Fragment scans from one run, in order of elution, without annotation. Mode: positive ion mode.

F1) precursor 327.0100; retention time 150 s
98.9838 / 999; 174.9912 / 395; 233.0370 / 24; 250.9991 / 53

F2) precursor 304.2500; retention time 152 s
137.1219 / 54; 160.0238 / 44; 166.1450 / 165; 189.1095 / 43; 210.0233 / 43; 231.0426 / 272; 233.0577 / 999; 244.1078 / 77; 302.0966 / 100

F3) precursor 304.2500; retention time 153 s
148.1346 / 42; 166.1489 / 218; 167.0909 / 66; 181.1062 / 64; 183.0681 / 53; 185.2091 / 143; 189.2077 / 46; 217.2672 / 47; 219.1328 / 59; 232.0800 / 162; 233.1271 / 671; 234.0519 / 58; 241.2569 / 228; 244.1635 / 89; 246.9106 / 90; 259.1412 / 336; 262.1068 / 162; 263.0981 / 62; 268.1476 / 62; 269.2415 / 252; 286.2597 / 311; 287.1361 / 999

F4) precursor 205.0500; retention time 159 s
103.1289 / 50; 109.0430 / 138; 112.0476 / 22; 135.1134 / 51; 145.0405 / 403; 148.1211 / 23; 149.1834 / 122; 157.0025 / 64; 159.1800 / 35; 161.0773 / 162; 163.9813 / 999; 173.1100 / 64; 177.0350 / 82; 182.1555 / 21; 188.0876 / 228

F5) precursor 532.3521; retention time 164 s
319.1078 / 45; 375.1703 / 999; 431.2325 / 785; 487.2948 / 300; 532.3522 / 60

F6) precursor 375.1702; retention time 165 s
263.0455 / 999; 319.1080 / 858; 375.1705 / 197

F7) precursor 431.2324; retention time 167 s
263.0454 / 104; 319.1080 / 584; 375.1703 / 999

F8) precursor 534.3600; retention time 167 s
177.1660 / 24; 217.0009 / 20; 320.1136 / 32; 358.4362 / 29; 368.7976 / 21; 375.1701 / 179; 376.1733 / 783; 377.1764 / 999; 383.7086 / 20; 431.2311 / 54; 432.2355 / 460; 433.2383 / 989; 488.2980 / 80; 489.3017 / 469; 519.6696 / 21; 534.3548 / 80

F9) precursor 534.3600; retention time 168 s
431.2632 / 29; 432.2632 / 138; 433.2494 / 206; 487.5230 / 59; 488.3803 / 488; 489.3118 / 999; 490.0406 / 53

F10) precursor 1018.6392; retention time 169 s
531.4471 / 271; 532.3544 / 219; 571.4885 / 505; 597.0668 / 499; 687.2910 / 188; 720.5375 / 357; 743.6332 / 88; 757.7494 / 327; 773.6504 / 145; 782.4541 / 361; 797.1646 / 120; 927.0659 / 313; 945.6299 / 453; 955.8246 / 999; 982.4413 / 264; 983.5643 / 984; 1000.6400 / 715

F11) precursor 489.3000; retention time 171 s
104.1401 / 25; 183.0166 / 22; 191.0692 / 20; 237.9167 / 22; 270.2561 / 22; 270.3024 / 20; 284.7288 / 25; 306.8058 / 20; 319.1102 / 44; 320.1105 / 199; 321.1136 / 202; 375.1626 / 125; 376.1724 / 653; 377.1767 / 999; 408.1211 / 25; 431.2173 / 40; 433.2387 / 117

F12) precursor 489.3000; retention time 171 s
376.1765 / 74; 377.1405 / 134; 431.3220 / 30; 432.2761 / 312; 433.2068 / 999; 433.8094 / 40

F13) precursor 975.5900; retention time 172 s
263.0734 / 33; 319.0671 / 105; 320.0923 / 90; 375.0882 / 472; 376.1351 / 527; 377.1197 / 216; 431.2046 / 340; 432.2322 / 511; 433.2149 / 172; 487.2902 / 579; 488.3099 / 999; 489.2625 / 550; 919.4131 / 27

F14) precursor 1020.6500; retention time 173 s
343.0752 / 171; 458.2249 / 183; 459.2117 / 110; 496.4202 / 105; 520.3013 / 201; 533.2639 / 159; 534.1617 / 237; 536.3242 / 458; 607.5812 / 151; 728.1757 / 136; 846.6854 / 109; 919.5795 / 209; 946.6515 / 112; 956.6602 / 135; 964.5494 / 488; 965.6422 / 126; 970.6580 / 195; 975.0371 / 228; 1002.4866 / 999; 1003.6973 / 331; 1004.5143 / 104; 1008.1146 / 187

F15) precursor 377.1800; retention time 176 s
91.0536 / 69; 141.9471 / 33; 229.8019 / 42; 244.9937 / 54; 253.8009 / 38; 263.0467 / 109; 264.0482 / 474; 265.0508 / 667; 277.9027 / 35; 314.3706 / 34; 320.1115 / 355; 321.0266 / 62; 321.1134 / 999; 339.0837 / 34; 352.2298 / 38; 375.4487 / 30; 377.1781 / 307

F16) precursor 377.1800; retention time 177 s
264.0490 / 31; 265.0240 / 23; 319.1247 / 200; 320.1242 / 999; 321.0948 / 726; 321.6996 / 57

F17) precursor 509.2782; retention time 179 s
229.1095 / 21; 263.2915 / 25; 305.2430 / 22; 337.2590 / 979; 338.1463 / 21; 355.4072 / 40; 417.3446 / 93; 422.2963 / 28; 445.5340 / 23; 449.0958 / 104; 453.1938 / 999; 454.2904 / 160; 463.4995 / 30; 464.3681 / 62; 467.2828 / 21; 473.2755 / 305; 474.2161 / 20; 490.5768 / 141; 491.3134 / 565; 492.3400 / 300; 503.3706 / 22

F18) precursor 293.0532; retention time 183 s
197.0921 / 384; 215.1057 / 999; 243.0465 / 143; 261.0482 / 932; 261.7637 / 45; 275.0915 / 559

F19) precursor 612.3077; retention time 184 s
126.0213 / 33; 319.1078 / 60; 357.0659 / 21; 375.1703 / 999; 431.2326 / 524; 487.2948 / 108

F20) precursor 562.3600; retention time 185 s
189.2354 / 35; 232.1713 / 38; 386.3484 / 54; 411.3484 / 37; 431.3284 / 48; 465.4555 / 42; 471.2624 / 74; 487.2926 / 999; 488.5475 / 81; 489.3889 / 114; 490.1916 / 45; 496.7240 / 43; 499.2690 / 114; 502.4206 / 50; 516.7388 / 57; 517.4097 / 242; 519.4711 / 42; 527.4241 / 93; 544.3961 / 827; 545.3751 / 295; 553.6439 / 49; 556.2709 / 53

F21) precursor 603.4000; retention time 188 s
265.2324 / 27; 269.1781 / 196; 287.2160 / 168; 317.0569 / 59; 361.2510 / 259; 386.3532 / 25; 389.2126 / 354; 441.3202 / 25; 449.2816 / 31; 529.3980 / 21; 540.3469 / 28; 545.3461 / 999; 547.2672 / 28; 558.5452 / 43; 571.3043 / 30; 585.3588 / 311; 586.3130 / 49

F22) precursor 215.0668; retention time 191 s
71.0932 / 49; 83.0705 / 165; 97.0188 / 86; 101.0484 / 210; 119.0342 / 999; 137.0368 / 24; 164.9728 / 126; 182.9952 / 40; 185.0095 / 34; 197.0140 / 48

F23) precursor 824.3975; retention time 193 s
495.4162 / 96; 509.4836 / 96; 522.6364 / 72; 523.5415 / 279; 524.5712 / 237; 525.3209 / 87; 537.6536 / 101; 549.5682 / 262; 550.5101 / 675; 551.5642 / 999; 552.5536 / 355; 553.5309 / 97; 565.5573 / 144; 577.5565 / 93; 578.6592 / 213; 579.5669 / 144; 720.6509 / 146; 788.7266 / 127; 789.6208 / 76; 805.8037 / 226; 806.7394 / 672; 807.5553 / 252

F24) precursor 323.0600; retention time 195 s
97.0046 / 208; 101.0594 / 43; 117.0096 / 24; 127.0149 / 999; 147.0199 / 27; 149.0355 / 74; 165.0303 / 28; 167.0460 / 110; 179.0458 / 71; 197.0563 / 603; 227.0667 / 485; 245.0775 / 447; 273.0276 / 152; 291.0378 / 40; 323.0642 / 30

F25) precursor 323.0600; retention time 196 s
197.0283 / 223; 227.0471 / 262; 245.0339 / 999; 245.7805 / 27; 272.9951 / 168; 277.1872 / 22; 291.0394 / 694; 305.0697 / 430; 305.9907 / 25

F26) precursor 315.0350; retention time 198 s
184.1144 / 43; 203.0406 / 190; 207.1266 / 47; 219.1628 / 201; 220.2141 / 95; 237.1577 / 53; 239.2173 / 40; 241.1432 / 74; 255.2170 / 54; 257.1419 / 83; 259.1360 / 54; 269.1698 / 295; 270.3253 / 115; 272.2470 / 47; 279.1281 / 80; 280.1006 / 57; 282.2052 / 191; 283.0266 / 999; 287.2075 / 70; 296.3698 / 237; 297.2280 / 968; 298.1637 / 279

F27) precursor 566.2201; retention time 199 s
173.1353 / 45; 274.1490 / 999; 275.2135 / 25; 465.3775 / 20; 495.4070 / 24; 503.4592 / 32; 521.4901 / 63; 531.3873 / 22; 534.1442 / 92; 548.5081 / 130; 549.4030 / 197

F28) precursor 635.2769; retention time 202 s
199.1381 / 137; 201.1722 / 97; 295.2074 / 483; 343.2457 / 999; 344.1970 / 58; 399.2332 / 62; 439.4452 / 70; 487.3226 / 87; 491.3405 / 95; 520.3085 / 469; 521.4521 / 80; 553.0748 / 193; 554.1349 / 75; 560.2786 / 307; 575.3564 / 110; 577.0934 / 88; 591.8403 / 61; 603.3275 / 975; 604.2448 / 103; 611.0483 / 74; 617.2969 / 275; 618.2728 / 83

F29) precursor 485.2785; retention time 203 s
104.9921 / 56; 144.9266 / 159; 145.8974 / 21; 160.9008 / 47; 178.0930 / 22; 186.9939 / 28; 212.1037 / 22; 238.9407 / 164; 254.9178 / 35; 287.8794 / 21; 320.9423 / 42; 365.1013 / 26; 396.0687 / 25; 485.2786 / 999

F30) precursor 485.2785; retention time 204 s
271.0127 / 58; 281.0984 / 56; 320.9620 / 405; 337.0002 / 307; 341.0092 / 50; 348.9973 / 95; 365.0466 / 182; 377.0356 / 68; 385.0692 / 56; 386.9579 / 113; 400.2688 / 53; 402.9232 / 999; 420.9589 / 48; 425.0671 / 77; 426.2580 / 71; 440.8181 / 143; 442.1121 / 108; 453.1319 / 187; 465.0102 / 80; 467.2452 / 249; 468.3682 / 93; 485.2812 / 443

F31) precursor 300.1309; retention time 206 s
98.0957 / 53; 116.9262 / 23; 156.8779 / 26; 160.9003 / 50; 169.0264 / 74; 182.1644 / 61; 201.0158 / 73; 212.0684 / 50; 229.0466 / 237; 236.0653 / 30; 238.0810 / 69; 240.0989 / 212; 266.0891 / 238; 268.0853 / 59; 276.9694 / 52; 298.1043 / 999

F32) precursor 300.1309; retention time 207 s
95.0955 / 30; 109.0420 / 26; 121.0441 / 52; 123.1475 / 33; 136.9501 / 29; 169.0167 / 30; 193.1019 / 29; 203.0674 / 70; 214.0298 / 31; 218.9494 / 93; 229.0316 / 402; 240.1209 / 208; 240.9975 / 96; 255.1505 / 50; 255.9746 / 87; 257.1495 / 92; 258.9748 / 89; 265.1568 / 36; 268.1466 / 341; 271.2309 / 59; 282.1367 / 132; 283.1609 / 999

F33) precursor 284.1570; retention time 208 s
104.9932 / 38; 137.1491 / 46; 167.2024 / 45; 178.1907 / 52; 186.1321 / 68; 203.0389 / 145; 211.2357 / 31; 224.0911 / 229; 225.0334 / 66; 226.1342 / 54; 228.2530 / 59; 238.2010 / 47; 239.1624 / 529; 240.1742 / 89; 240.9843 / 999; 242.0481 / 101; 242.9831 / 222; 248.2242 / 185; 252.1115 / 184; 254.8283 / 62; 267.1925 / 248; 267.8250 / 83

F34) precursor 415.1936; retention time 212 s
177.1979 / 209; 239.0501 / 383; 257.1195 / 208; 265.1156 / 133; 269.2975 / 204; 275.2906 / 161; 292.9088 / 482; 303.2551 / 137; 309.2787 / 148; 317.0679 / 725; 326.9870 / 309; 333.0294 / 247; 353.3111 / 139; 355.0673 / 999; 355.9297 / 169; 370.9345 / 760; 372.0541 / 288; 373.8748 / 175; 383.2054 / 332; 383.9052 / 180; 397.2594 / 826; 406.2779 / 127

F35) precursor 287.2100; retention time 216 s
155.1447 / 146; 172.1259 / 44; 177.0005 / 231; 205.0787 / 50; 227.0121 / 138; 243.0217 / 21; 255.1771 / 999; 255.9261 / 40; 269.1863 / 50; 270.1178 / 86

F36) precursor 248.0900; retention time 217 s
187.9910 / 25; 202.9739 / 109; 204.0919 / 257; 204.9390 / 999; 205.8627 / 22; 230.1682 / 57; 231.1157 / 43

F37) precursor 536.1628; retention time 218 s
147.0649 / 39; 149.0442 / 577; 167.0546 / 139; 221.0833 / 113; 223.0624 / 95; 225.0416 / 34; 239.0936 / 50; 281.0499 / 741; 299.0605 / 999; 326.9639 / 55; 341.0159 / 90; 344.9748 / 211; 355.0692 / 24; 359.0271 / 162; 415.0348 / 423; 503.1025 / 25

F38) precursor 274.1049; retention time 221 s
116.0578 / 29; 128.0283 / 311; 147.0617 / 131; 173.1310 / 999; 185.1907 / 30; 199.1039 / 99; 203.0038 / 874; 203.7924 / 20; 214.0877 / 32; 231.1187 / 63; 242.1331 / 216; 256.0691 / 25; 257.1148 / 39

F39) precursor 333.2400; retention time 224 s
185.1073 / 779; 186.1013 / 999; 187.1061 / 558; 188.1077 / 71; 189.0889 / 40; 199.1159 / 78; 200.1191 / 152; 201.1105 / 88; 256.1895 / 51; 257.2034 / 199; 258.1873 / 113

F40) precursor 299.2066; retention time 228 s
155.0534 / 116; 184.1779 / 36; 185.0674 / 47; 198.1008 / 999; 199.0386 / 46; 210.1097 / 28; 239.1777 / 21; 253.2465 / 22; 256.1227 / 122; 267.1628 / 82; 281.1393 / 108

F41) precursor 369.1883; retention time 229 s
147.1364 / 55; 177.1950 / 42; 193.1498 / 42; 201.1842 / 67; 235.2687 / 84; 243.1008 / 43; 279.3059 / 45; 281.1451 / 439; 283.3347 / 36; 309.3159 / 71; 313.0252 / 59; 315.2640 / 34; 323.1156 / 74; 324.2539 / 115; 327.2148 / 205; 328.0440 / 53; 333.2791 / 40; 337.2074 / 999; 338.3192 / 58; 350.6602 / 39; 351.3406 / 446; 352.2305 / 87

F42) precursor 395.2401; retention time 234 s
98.0961 / 47; 110.0961 / 46; 116.0702 / 119; 139.1223 / 23; 166.0620 / 115; 185.1275 / 999; 187.1432 / 114; 199.1431 / 51; 230.1851 / 104; 244.2007 / 45; 249.1351 / 97; 251.1505 / 40; 256.2006 / 26; 263.1504 / 43; 285.2270 / 27; 320.2084 / 20; 395.2401 / 114

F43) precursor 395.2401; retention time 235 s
84.1085 / 61; 116.1493 / 25; 185.0564 / 999; 187.0361 / 124; 199.0866 / 96; 230.1237 / 114; 242.1082 / 36; 244.1443 / 97; 249.1001 / 293; 251.1183 / 50; 256.1388 / 114; 263.0783 / 477; 285.1862 / 79; 320.2570 / 94; 338.1899 / 38; 352.4128 / 44; 377.3210 / 44

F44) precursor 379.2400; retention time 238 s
187.1323 / 215; 188.1385 / 194; 189.0681 / 77; 246.1148 / 168; 253.2373 / 103; 313.2675 / 124; 314.2380 / 246; 315.2797 / 154; 316.2538 / 52; 319.0184 / 86; 334.1127 / 253; 343.2581 / 171; 345.3143 / 78; 346.2208 / 481; 347.2894 / 462; 348.4322 / 86; 357.3960 / 52; 361.3019 / 999; 362.1991 / 245; 363.1280 / 85; 365.1315 / 86; 370.6920 / 168

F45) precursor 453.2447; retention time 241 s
199.1225 / 586; 201.1376 / 92; 307.1392 / 87; 309.1486 / 35; 343.2405 / 999; 378.2105 / 390; 415.3099 / 73; 435.3431 / 24

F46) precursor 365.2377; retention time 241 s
156.1373 / 61; 174.1478 / 999; 224.1015 / 37; 232.1900 / 21; 256.1278 / 390; 288.1536 / 70

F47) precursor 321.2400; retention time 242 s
102.0357 / 26; 116.0700 / 144; 117.0732 / 102; 118.0736 / 40; 127.8470 / 24; 187.1431 / 781; 188.1466 / 808; 189.1487 / 914; 195.0396 / 96; 291.1545 / 36; 301.2398 / 31; 303.9558 / 34; 306.2630 / 41; 321.2383 / 999

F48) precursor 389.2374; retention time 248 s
116.0404 / 30; 130.0463 / 26; 185.1364 / 136; 186.1181 / 42; 199.1444 / 213; 200.1347 / 133; 211.0792 / 35; 243.1167 / 246; 244.1131 / 90; 274.2578 / 37; 288.1834 / 999; 289.2263 / 897; 314.2451 / 83; 315.2455 / 64; 357.2502 / 93; 358.3094 / 92; 389.2325 / 143

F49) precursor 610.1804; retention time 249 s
149.0440 / 169; 167.0545 / 36; 221.0829 / 275; 225.0416 / 23; 239.0933 / 135; 266.9973 / 34; 268.9757 / 22; 281.0497 / 141; 285.0081 / 292; 299.0600 / 210; 344.9744 / 49; 355.0677 / 999; 400.9817 / 96; 415.0341 / 91; 418.9925 / 64; 425.3241 / 78

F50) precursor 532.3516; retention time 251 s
148.1079 / 20; 268.3056 / 21; 272.1053 / 25; 319.1060 / 60; 319.2287 / 29; 375.1703 / 999; 431.2325 / 790; 453.0575 / 21; 472.8659 / 28; 487.2956 / 261; 532.3516 / 64

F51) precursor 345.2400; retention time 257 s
116.0700 / 888; 117.0733 / 519; 118.0740 / 263; 156.1374 / 24; 160.1155 / 30; 185.1271 / 95; 187.1454 / 27; 198.1319 / 21; 199.1432 / 92; 200.1468 / 84; 201.1589 / 680; 202.1621 / 883; 203.1642 / 999; 345.2390 / 368

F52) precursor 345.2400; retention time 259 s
116.1054 / 24; 161.1499 / 20; 185.1216 / 37; 199.2112 / 100; 200.1127 / 124; 201.0934 / 646; 202.1204 / 959; 203.1609 / 999; 269.0765 / 28; 270.1729 / 34; 327.3074 / 67

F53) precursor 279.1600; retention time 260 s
99.0494 / 67; 109.1007 / 91; 142.9384 / 62; 149.0226 / 999; 155.1719 / 57; 176.9060 / 54; 207.0217 / 72; 208.0258 / 91; 235.0552 / 86; 261.1800 / 81; 261.2191 / 171

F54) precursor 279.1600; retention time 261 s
135.0658 / 34; 148.8877 / 236; 161.1372 / 34; 165.0960 / 29; 166.9613 / 55; 183.0067 / 20; 193.0756 / 29; 204.9599 / 999; 208.1743 / 42; 216.9949 / 20; 221.2112 / 44; 223.1158 / 24; 234.1410 / 28; 235.0732 / 39; 243.2726 / 115; 247.1340 / 49; 251.1775 / 46; 261.2147 / 312; 261.9228 / 54

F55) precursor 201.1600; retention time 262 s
86.0938 / 26; 113.1516 / 46; 116.1105 / 388; 127.0356 / 48; 155.1489 / 26; 155.9167 / 20; 158.1537 / 39; 159.0720 / 23; 159.9247 / 999; 169.0980 / 26; 173.0077 / 73; 183.2030 / 185; 184.1902 / 72

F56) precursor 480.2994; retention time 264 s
138.1076 / 41; 294.2592 / 28; 339.3485 / 155; 340.0452 / 42; 348.2957 / 24; 417.3131 / 93; 425.3141 / 24; 430.2762 / 25; 435.2541 / 999; 436.1150 / 75; 448.3902 / 47; 451.3458 / 45; 462.2470 / 211; 463.2892 / 67; 468.2676 / 26

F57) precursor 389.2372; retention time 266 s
185.1225 / 53; 199.1250 / 170; 243.1031 / 106; 274.1577 / 26; 288.1754 / 999; 288.7831 / 69; 300.1882 / 21; 314.2002 / 56; 357.2485 / 85

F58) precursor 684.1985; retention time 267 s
149.0440 / 277; 167.0542 / 60; 221.0830 / 353; 223.0629 / 48; 225.0417 / 270; 239.0936 / 129; 281.0490 / 109; 285.0075 / 211; 295.1028 / 28; 295.3518 / 22; 299.0598 / 190; 341.0161 / 641; 342.9950 / 25; 343.7673 / 24; 355.0679 / 640; 359.0266 / 999; 396.4642 / 21; 400.9806 / 113; 415.0375 / 27; 418.9944 / 66; 429.0865 / 306; 474.9969 / 39

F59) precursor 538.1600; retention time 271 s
149.0440 / 979; 150.0426 / 102; 151.0411 / 323; 167.0545 / 179; 221.0821 / 162; 223.0628 / 128; 225.0476 / 54; 281.0496 / 640; 282.0501 / 232; 283.0464 / 762; 299.0598 / 875; 300.0607 / 400; 301.0573 / 999; 343.0115 / 149; 344.9737 / 140; 345.9743 / 69; 346.9720 / 302; 359.0245 / 114; 361.0235 / 155; 415.0328 / 88; 416.0350 / 100; 417.0326 / 877

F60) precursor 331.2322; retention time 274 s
185.0878 / 999; 187.0920 / 96; 199.1075 / 216; 252.9283 / 22; 256.1696 / 127

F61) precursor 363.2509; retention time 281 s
99.1189 / 356; 137.1380 / 29; 148.9526 / 287; 195.2083 / 27; 231.1242 / 32; 232.9706 / 42; 247.0295 / 999; 251.0043 / 36; 265.1072 / 216; 286.8547 / 42; 292.2622 / 25; 300.1827 / 27; 303.1260 / 30; 318.2932 / 80; 319.1848 / 85; 320.6999 / 39; 327.3214 / 64; 331.2839 / 145; 344.1068 / 47; 345.2342 / 456; 346.1721 / 75; 354.3953 / 26

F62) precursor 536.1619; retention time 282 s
147.0647 / 38; 149.0440 / 538; 167.0544 / 131; 221.0831 / 126; 223.0624 / 92; 225.0412 / 38; 239.0935 / 59; 281.0497 / 726; 299.0602 / 999; 326.9637 / 50; 341.0160 / 87; 344.9742 / 233; 355.0681 / 21; 359.0268 / 147; 415.0344 / 474; 503.1063 / 21

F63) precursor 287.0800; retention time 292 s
175.0415 / 43; 176.9730 / 999; 186.2159 / 38; 187.1490 / 135; 189.0899 / 82; 199.0350 / 44; 202.1265 / 31; 204.9513 / 37; 215.9906 / 26; 223.0609 / 32; 227.0591 / 107; 228.1091 / 42; 231.0935 / 53; 233.1792 / 27; 241.1917 / 44; 242.1150 / 26; 243.2666 / 34; 245.0899 / 60; 251.2684 / 72; 255.1666 / 107; 269.1637 / 289; 270.2562 / 156

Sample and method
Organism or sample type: Mus musculus
Mass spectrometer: LTQ Orbitrap Velos
Material: lung
Time: 2 days
Method: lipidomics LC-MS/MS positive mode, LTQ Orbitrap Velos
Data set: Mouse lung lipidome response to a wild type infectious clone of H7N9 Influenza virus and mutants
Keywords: omics, lipidomics, H7N9
Accession: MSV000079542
